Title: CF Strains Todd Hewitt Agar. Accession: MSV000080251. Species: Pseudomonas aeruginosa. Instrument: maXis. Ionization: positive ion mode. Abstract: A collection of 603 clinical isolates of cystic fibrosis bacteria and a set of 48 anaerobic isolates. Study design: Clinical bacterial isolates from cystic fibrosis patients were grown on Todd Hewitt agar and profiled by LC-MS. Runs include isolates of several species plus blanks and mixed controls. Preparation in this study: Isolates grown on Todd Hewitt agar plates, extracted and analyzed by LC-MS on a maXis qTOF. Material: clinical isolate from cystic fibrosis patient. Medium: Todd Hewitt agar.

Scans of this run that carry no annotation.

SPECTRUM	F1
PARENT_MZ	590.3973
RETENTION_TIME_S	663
#m/z  relative abundance
87.047  18
111.081  16
125.095  15
133.088  30
137.059  16
175.129  33
186.123  16
215.144  30
233.175  14
255.156  14
255.229  14
277.225  14
291.233  24
312.186  16
322.202  15
338.196  16
371.048  14
377.208  14
386.657  13
409.762  16
475.284  14
519.398  14
522.401  15
533.400  14
551.544  13
552.363  13
587.490  18
587.550  100
587.626  15
588.389  35
588.549  66
588.877  24
590.405  31

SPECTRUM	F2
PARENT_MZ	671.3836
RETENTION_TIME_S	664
#m/z  relative abundance
87.045  12
87.088  13
133.065  10
157.116  8
173.157  13
190.042  11
193.047  8
203.132  11
234.190  10
253.254  8
257.173  11
283.282  9
284.260  11
291.159  10
299.302  9
304.219  9
312.305  8
323.292  8
376.283  8
379.227  13
394.957  10
440.962  10
506.338  8
513.372  8
541.701  9
548.305  8
561.328  9
575.459  8
617.506  8
643.513  9
646.416  10
649.513  8
669.428  23
669.488  10
669.579  8
671.385  100

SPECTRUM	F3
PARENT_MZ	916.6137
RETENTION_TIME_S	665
#m/z  relative abundance
113.881  16
120.103  22
131.041  28
156.094  32
173.128  22
175.137  17
226.952  18
233.181  16
234.178  20
245.164  20
251.193  24
252.988  18
273.179  25
315.155  16
333.199  32
334.151  20
349.182  18
360.175  18
363.165  21
370.234  17
378.184  23
381.153  17
409.259  17
412.753  16
511.343  21
831.813  15
852.593  20
852.906  23
856.584  17
857.594  17
911.632  17
912.678  26
913.609  19
913.729  16
914.594  53
916.619  100

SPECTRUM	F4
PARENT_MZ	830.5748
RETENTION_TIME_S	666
#m/z  relative abundance
87.041  5
115.075  7
117.093  5
170.997  9
200.118  5
203.132  5
204.136  6
218.168  5
234.847  6
249.180  5
255.160  8
261.170  6
273.176  5
292.215  6
316.200  7
334.162  5
355.117  5
400.232  7
416.931  5
431.074  7
436.286  6
482.309  6
563.499  6
592.493  9
604.564  5
637.410  7
640.536  7
652.728  5
718.509  5
770.549  11
806.918  5
827.583  5
828.561  39
828.788  5
828.999  6
830.571  100

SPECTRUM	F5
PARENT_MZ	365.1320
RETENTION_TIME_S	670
#m/z  relative abundance
156.193  53
166.158  54
177.161  56
183.186  71
207.098  82
249.968  71
273.143  100
281.048  46
312.320  41
324.332  72
349.331  68
363.157  59
363.267  44
365.129  47

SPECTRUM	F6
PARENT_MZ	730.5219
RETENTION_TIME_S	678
#m/z  relative abundance
87.046  11
111.040  11
183.954  10
195.004  19
209.080  11
221.111  14
239.089  11
250.141  27
251.117  14
255.153  10
265.166  13
267.168  14
293.130  10
293.173  30
293.225  10
294.134  11
294.176  17
295.138  15
312.152  13
335.985  11
342.749  11
349.227  10
368.278  15
368.881  10
413.347  10
463.325  12
467.292  14
512.274  11
576.438  11
617.515  24
619.384  13
666.530  13
691.000  13
727.460  20
728.505  17
730.522  100

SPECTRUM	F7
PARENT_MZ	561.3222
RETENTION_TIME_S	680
#m/z  relative abundance
60.006  14
171.135  17
175.037  15
179.143  15
184.893  12
236.168  12
242.166  13
281.298  16
282.279  9
287.153  10
298.349  13
299.307  13
310.308  12
315.186  9
340.294  13
353.228  13
354.862  9
363.164  11
374.406  10
392.376  13
445.397  11
488.532  10
503.318  11
513.335  10
515.325  22
516.073  10
517.342  11
524.516  18
525.591  12
545.357  10
548.453  17
558.452  13
558.879  14
559.382  54
559.514  67
561.321  100

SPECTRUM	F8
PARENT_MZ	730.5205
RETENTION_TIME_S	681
#m/z  relative abundance
87.045  19
135.129  14
157.121  14
178.088  15
179.106  16
181.047  15
195.001  31
195.788  15
203.129  15
233.120  13
250.146  51
250.185  14
254.150  23
254.175  16
258.062  14
293.170  30
321.203  24
359.215  16
378.224  16
380.745  18
383.975  13
470.359  14
505.342  16
559.362  13
617.513  21
618.391  20
626.898  14
685.437  13
688.421  13
704.467  14
727.459  18
727.616  14
727.983  20
728.463  14
728.633  18
730.520  100

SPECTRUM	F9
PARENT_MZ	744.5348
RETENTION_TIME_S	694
#m/z  relative abundance
100.081  11
108.089  16
120.966  12
132.103  13
157.113  12
158.121  22
164.008  17
186.114  16
195.099  13
200.134  11
207.095  12
210.072  11
232.986  13
265.152  11
274.173  13
281.992  12
306.146  17
312.137  12
342.229  12
371.163  13
403.200  12
487.364  12
522.942  11
578.433  11
617.504  25
630.398  13
666.520  17
667.534  15
683.501  18
688.511  20
697.485  17
702.394  14
703.403  22
740.526  17
742.521  41
744.544  100

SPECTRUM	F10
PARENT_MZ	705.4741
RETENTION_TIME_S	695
#m/z  relative abundance
81.030  17
87.044  17
99.084  17
118.101  21
157.106  20
175.132  23
186.126  35
200.123  20
203.121  18
215.141  33
244.165  34
255.222  17
260.163  100
276.844  21
302.709  17
316.210  20
319.208  28
322.705  17
331.224  18
342.733  21
360.238  21
395.003  19
423.271  19
445.289  19
477.157  17
563.512  21
574.910  21
597.390  17
639.328  17
663.452  20
664.450  17
665.030  18
703.244  19
703.436  25
703.498  25
703.558  25

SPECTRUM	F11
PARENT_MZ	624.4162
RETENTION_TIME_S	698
#m/z  relative abundance
176.066  9
201.173  16
227.083  11
283.281  11
289.197  14
319.293  10
321.217  11
335.659  12
340.356  14
356.932  11
371.162  15
383.137  21
383.990  12
423.082  12
439.206  15
442.744  10
481.286  13
494.295  10
495.262  100
496.268  32
496.339  12
496.384  12
497.265  15
497.314  17
513.213  11
537.294  12
551.322  71
552.329  26
553.334  15
607.389  57
608.397  16
621.408  29
622.407  13
622.463  11
622.515  11
622.619  11

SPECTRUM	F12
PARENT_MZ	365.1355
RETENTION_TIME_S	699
#m/z  relative abundance
90.973  53
96.925  41
183.191  100
187.221  66
226.957  71
229.016  86
263.084  61
285.269  53
305.152  51
348.139  76
363.201  53
365.132  36

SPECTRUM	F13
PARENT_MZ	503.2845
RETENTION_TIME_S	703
#m/z  relative abundance
135.001  13
163.110  9
179.068  10
179.183  11
195.140  11
209.016  10
214.123  11
231.209  12
242.847  12
243.114  13
249.042  11
324.329  12
343.257  9
357.113  11
365.163  12
368.171  11
379.211  14
386.309  12
400.228  9
403.241  10
415.382  17
443.013  12
446.342  15
457.022  9
457.287  11
457.354  9
458.281  11
465.788  11
475.501  10
486.093  12
500.504  11
501.379  18
501.430  9
501.518  11
501.754  13
503.284  100

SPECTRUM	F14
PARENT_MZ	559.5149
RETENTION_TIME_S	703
#m/z  relative abundance
107.963  8
135.004  11
144.108  9
158.012  9
172.976  9
176.062  9
253.131  9
254.191  9
257.093  9
260.156  11
263.914  12
271.981  10
307.097  8
310.314  10
329.129  11
337.108  10
357.147  8
358.158  12
399.227  9
401.478  9
403.234  12
433.227  11
433.330  10
449.059  9
457.277  8
461.265  9
473.219  9
476.411  10
511.468  12
515.314  21
516.294  9
516.325  11
541.622  12
557.436  24
557.493  15
559.513  100

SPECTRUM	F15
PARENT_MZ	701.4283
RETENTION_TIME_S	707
#m/z  relative abundance
101.066  13
123.047  13
126.142  11
173.177  11
193.121  11
203.128  10
211.096  13
211.127  11
233.174  10
244.293  12
258.149  10
260.158  11
261.163  12
266.179  10
307.117  11
344.982  12
348.988  10
357.853  10
375.291  13
387.931  11
413.156  14
417.247  11
421.314  10
423.264  11
467.819  13
475.283  12
497.377  10
503.304  12
697.630  12
698.449  17
698.575  11
698.961  13
699.411  13
699.461  11
699.555  10
701.429  100

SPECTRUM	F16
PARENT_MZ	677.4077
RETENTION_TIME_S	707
#m/z  relative abundance
81.071  15
117.094  13
158.962  15
177.081  11
177.113  11
183.137  13
200.128  17
244.159  11
247.206  13
261.841  12
264.263  11
266.189  12
278.292  14
291.219  14
292.238  13
298.277  16
337.260  15
342.207  17
371.151  14
381.241  12
389.271  13
392.211  11
441.177  13
469.312  12
517.437  12
551.356  14
568.318  14
604.064  11
615.449  15
619.216  11
631.392  19
632.335  16
646.151  11
674.556  13
675.481  18
677.404  100

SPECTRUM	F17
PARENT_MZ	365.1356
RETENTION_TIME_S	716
#m/z  relative abundance
86.096  55
96.083  59
183.183  100
186.079  38
235.237  42
243.101  40
267.020  29
300.996  33
349.312  33
350.319  37
362.134  66
365.140  29

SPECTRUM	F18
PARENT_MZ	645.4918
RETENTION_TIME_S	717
#m/z  relative abundance
113.146  6
156.011  8
162.996  7
165.930  11
169.071  7
177.088  12
215.160  7
216.161  6
219.211  8
227.129  8
260.163  9
260.942  8
273.074  8
291.216  6
302.018  6
349.238  6
353.217  7
361.227  7
363.169  8
416.246  8
447.321  8
457.115  7
473.271  7
474.304  8
478.131  8
511.400  8
530.355  8
531.372  9
561.340  7
603.440  7
608.419  100
609.426  12
611.898  7
643.423  11
643.618  6
645.498  17

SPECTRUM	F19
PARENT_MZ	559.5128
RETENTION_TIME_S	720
#m/z  relative abundance
135.004  19
135.023  11
162.047  11
163.003  9
168.082  12
176.066  8
223.092  8
231.096  9
235.167  9
276.156  7
280.155  9
282.283  7
299.115  7
345.162  11
355.034  9
386.307  8
391.010  7
391.246  8
399.237  9
405.670  7
413.260  9
414.494  9
457.280  8
461.263  10
463.781  9
489.445  8
498.290  7
513.372  14
513.892  8
515.316  15
556.333  9
556.472  11
557.438  28
557.496  14
557.924  7
559.514  100

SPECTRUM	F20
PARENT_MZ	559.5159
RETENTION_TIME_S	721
#m/z  relative abundance
154.159  15
165.088  13
172.036  13
176.061  12
202.934  11
203.123  15
210.880  15
216.927  16
217.103  17
257.255  14
269.132  13
275.265  11
308.296  13
325.310  13
328.188  13
329.244  19
336.126  14
337.158  15
337.330  13
347.934  11
354.869  12
357.169  13
379.865  13
387.876  11
397.944  14
423.839  13
429.246  12
435.131  11
485.329  15
495.467  11
503.304  11
515.322  11
516.322  13
536.852  13
557.436  34
559.513  100

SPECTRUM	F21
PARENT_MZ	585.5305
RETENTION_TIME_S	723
#m/z  relative abundance
90.977  11
115.079  17
125.097  15
135.004  15
181.781  13
198.963  12
217.927  15
226.945  12
234.994  11
241.100  12
261.112  13
283.257  30
286.150  11
296.194  17
302.007  12
315.295  14
324.898  11
344.324  11
366.148  12
376.980  15
419.262  17
474.309  25
475.315  36
530.379  14
547.155  12
559.354  11
565.380  11
582.384  12
582.538  12
582.857  12
583.224  12
583.382  25
583.435  16
583.518  29
583.890  22
585.532  100

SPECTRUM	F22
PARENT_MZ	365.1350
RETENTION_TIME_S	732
#m/z  relative abundance
68.050  51
132.098  76
162.052  62
180.037  64
183.186  82
184.168  92
297.241  92
305.356  42
311.206  42
312.013  65
322.315  68
324.317  71
349.313  53
363.225  100

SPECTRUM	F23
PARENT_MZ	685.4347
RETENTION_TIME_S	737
#m/z  relative abundance
117.092  17
133.092  10
159.103  10
175.035  10
175.137  10
186.122  10
209.017  10
223.117  12
239.981  11
241.069  11
243.948  12
260.164  9
273.201  12
286.170  10
289.191  10
310.321  11
311.288  12
313.194  11
315.003  10
319.180  10
351.228  11
429.124  10
438.306  11
465.238  10
490.010  12
497.277  50
497.355  11
516.322  12
586.431  11
647.503  11
667.525  10
682.217  10
682.601  12
683.433  43
683.498  17
685.438  100

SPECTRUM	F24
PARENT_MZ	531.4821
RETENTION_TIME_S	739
#m/z  relative abundance
98.919  12
109.100  14
113.051  11
114.072  11
123.042  14
135.011  13
152.037  11
158.962  25
162.047  12
176.038  11
176.069  13
177.113  10
226.044  13
242.971  11
243.938  10
257.261  10
283.261  18
323.963  12
327.198  13
333.169  11
339.172  12
355.068  10
369.219  12
371.174  9
373.679  14
395.216  13
406.319  12
427.269  11
523.254  10
529.352  11
529.406  17
529.443  19
529.497  20
531.484  100

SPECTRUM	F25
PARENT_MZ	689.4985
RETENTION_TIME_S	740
#m/z  relative abundance
124.019  7
138.916  6
170.032  5
216.921  6
246.929  5
254.943  5
288.215  7
299.329  7
336.922  7
353.120  5
413.206  5
431.202  5
431.289  6
441.926  5
450.940  5
467.219  5
475.159  8
489.355  6
497.276  7
499.508  5
503.471  5
517.108  6
518.257  5
551.153  7
551.507  7
552.512  6
553.292  5
575.335  6
577.379  17
578.379  7
607.653  6
627.487  5
643.781  5
686.434  18
687.491  10
689.494  100

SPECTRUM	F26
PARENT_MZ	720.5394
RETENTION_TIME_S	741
#m/z  relative abundance
107.083  14
115.077  15
116.085  15
117.091  25
123.080  22
145.091  13
175.132  27
176.067  16
192.045  15
193.049  14
200.120  16
204.134  16
216.919  19
233.167  13
234.150  16
244.169  15
261.132  14
278.145  14
288.131  17
306.140  20
312.207  16
342.715  18
365.220  14
371.240  14
437.274  20
487.334  13
496.372  20
545.246  13
545.354  14
559.514  14
577.524  31
608.410  17
608.467  13
623.385  20
718.815  15
720.543  100

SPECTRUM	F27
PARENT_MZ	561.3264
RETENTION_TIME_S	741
#m/z  relative abundance
80.952  18
90.977  16
135.002  32
149.069  15
158.963  12
162.050  15
176.078  18
178.030  16
178.136  18
184.893  14
209.123  20
233.145  14
275.058  18
281.255  14
293.167  12
307.257  14
310.878  14
321.165  15
322.973  17
355.069  15
357.149  19
366.917  12
389.158  15
411.276  17
457.270  15
497.431  18
515.323  29
516.323  25
517.316  15
536.858  19
557.471  14
558.442  13
559.312  17
559.379  62
559.517  100
561.329  91

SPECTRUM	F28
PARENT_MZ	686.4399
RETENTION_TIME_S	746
#m/z  relative abundance
81.068  43
97.100  38
109.112  41
131.077  41
133.099  38
138.019  48
157.115  48
181.090  43
194.998  37
208.927  40
215.146  44
216.937  50
221.137  46
229.014  40
239.054  44
242.070  42
279.171  38
287.182  46
313.137  44
361.789  40
419.292  44
426.261  59
435.002  38
478.925  39
480.249  42
567.952  40
623.427  40
655.110  38
677.871  48
681.711  44
681.914  44
683.347  42
683.428  60
683.950  41
684.340  43
686.431  100

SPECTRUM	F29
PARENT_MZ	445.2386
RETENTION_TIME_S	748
#m/z  relative abundance
107.965  18
136.071  19
136.833  17
162.047  11
163.104  17
174.052  10
175.031  12
176.059  16
177.105  10
184.058  19
184.887  15
207.000  18
208.984  11
226.948  13
228.144  22
239.956  12
244.028  12
256.911  16
277.122  13
290.209  14
339.703  10
341.188  15
353.238  13
357.180  10
389.204  10
389.302  10
396.683  11
399.233  59
400.242  28
401.238  11
418.222  14
424.842  13
442.422  12
443.238  16
443.384  12
445.240  100

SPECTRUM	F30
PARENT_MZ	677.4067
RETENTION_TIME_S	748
#m/z  relative abundance
104.070  17
128.074  15
158.967  13
161.112  16
167.151  17
177.110  15
226.020  15
269.246  15
298.270  13
305.954  12
309.231  14
325.162  14
325.302  14
336.271  18
340.972  16
345.713  11
383.332  11
397.238  12
403.159  12
455.203  16
483.050  13
497.283  15
506.121  12
511.280  12
541.421  12
551.403  18
567.312  16
609.298  14
625.609  14
631.404  23
635.557  13
636.676  13
636.746  15
675.434  14
675.528  12
677.405  100

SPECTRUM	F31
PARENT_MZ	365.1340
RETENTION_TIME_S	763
#m/z  relative abundance
112.960  64
128.108  77
158.965  51
162.040  60
166.153  66
184.790  100
223.176  87
247.173  61
258.229  89
280.922  59
289.888  84
295.152  46
324.326  70
334.867  77
357.974  36
363.155  59

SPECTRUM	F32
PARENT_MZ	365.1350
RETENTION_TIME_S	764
#m/z  relative abundance
86.061  62
110.097  65
123.117  44
137.040  100
141.091  44
161.093  66
184.890  35
214.970  28
225.081  45
227.083  60
233.044  56
251.123  86
255.308  41
307.020  28
307.048  49
324.325  71
324.357  64
363.202  65
363.315  52

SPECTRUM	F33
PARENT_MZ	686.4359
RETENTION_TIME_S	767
#m/z  relative abundance
135.002  28
136.046  32
150.065  29
162.995  28
195.064  26
221.041  30
221.085  25
226.950  34
239.048  51
239.953  24
241.066  31
248.186  24
262.894  25
270.971  37
302.169  27
345.185  25
356.211  28
363.167  25
380.741  31
404.158  27
407.133  31
445.273  26
489.032  28
500.827  25
577.364  59
578.394  31
617.432  33
618.459  28
644.656  29
645.520  26
659.591  27
683.438  100
683.534  58
684.436  32
684.547  31
686.440  46

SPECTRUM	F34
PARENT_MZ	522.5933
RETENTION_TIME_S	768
#m/z  relative abundance
127.039  11
137.019  12
175.035  10
198.954  12
204.983  13
210.052  12
213.216  9
240.258  14
248.013  12
251.059  14
254.013  15
256.264  14
260.964  16
262.005  13
270.242  11
286.176  12
288.205  11
298.338  13
301.068  11
311.080  11
326.303  9
355.083  10
356.857  10
369.284  10
377.134  15
401.254  12
435.272  11
438.363  12
447.294  11
467.217  11
487.451  9
491.233  11
498.507  14
507.531  12
518.332  12
522.598  100

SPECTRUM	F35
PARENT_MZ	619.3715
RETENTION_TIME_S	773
#m/z  relative abundance
101.990  15
109.102  15
121.101  10
135.003  11
149.020  16
193.155  10
207.136  13
243.946  10
280.822  11
281.245  11
298.945  12
312.363  13
322.221  22
333.186  10
358.076  12
358.400  11
378.237  11
403.273  11
419.396  13
421.222  10
451.207  15
480.988  11
481.276  10
483.284  11
521.381  12
536.435  11
537.369  11
540.019  13
551.443  11
554.379  14
573.402  15
615.599  11
617.471  28
617.531  14
617.609  12
619.371  100

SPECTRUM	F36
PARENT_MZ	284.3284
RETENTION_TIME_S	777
#m/z  relative abundance
62.959  6
105.031  8
118.064  7
119.075  8
132.989  8
146.057  10
146.078  8
147.060  8
147.888  6
149.063  6
164.096  5
174.054  8
175.062  39
176.067  8
185.198  6
186.026  12
186.055  100
186.177  4
187.054  6
188.071  24
189.078  15
200.075  8
201.071  8
201.105  5
202.086  16
203.103  9
208.071  6
214.081  6
226.248  4
227.164  7
230.188  8
231.112  8
241.238  3

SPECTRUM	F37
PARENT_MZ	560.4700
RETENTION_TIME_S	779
#m/z  relative abundance
85.103  100
105.005  52
158.017  64
211.106  58
242.278  45
286.140  47
320.948  38
333.178  45
345.182  45
356.197  45
399.116  34
416.360  33
457.252  59
461.291  45
463.248  34
470.322  34
473.228  39
495.274  47
495.907  45
511.280  60
513.382  40
515.315  35
515.391  46
516.326  53
542.576  31
544.471  35
557.354  43
557.447  63
558.455  34
558.521  35

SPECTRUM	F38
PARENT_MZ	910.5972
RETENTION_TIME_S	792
#m/z  relative abundance
97.105  13
98.061  16
134.998  12
145.067  11
158.966  11
162.077  77
208.238  14
226.951  88
233.080  13
243.286  12
294.938  23
313.268  19
348.974  12
356.069  29
357.079  14
362.924  42
417.840  12
430.730  13
430.909  36
478.922  12
498.900  17
499.885  12
500.854  12
571.830  18
575.839  12
577.517  100
578.521  82
579.521  19
616.884  11
702.874  12
740.518  22
762.501  13
772.501  12
776.503  13
777.542  14
910.595  29

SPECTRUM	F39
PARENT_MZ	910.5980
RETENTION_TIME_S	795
#m/z  relative abundance
81.068  14
106.953  13
158.965  15
162.075  73
169.198  12
208.075  12
208.896  15
226.946  21
227.949  13
242.924  14
247.160  12
247.226  15
248.169  14
294.940  14
339.292  25
340.283  19
362.928  22
364.290  13
388.845  15
402.913  11
430.905  24
452.190  13
498.902  12
515.992  13
577.521  100
578.522  54
578.643  12
579.521  22
580.528  18
602.245  12
614.783  12
632.221  12
717.401  12
776.494  16
805.840  12
910.593  20
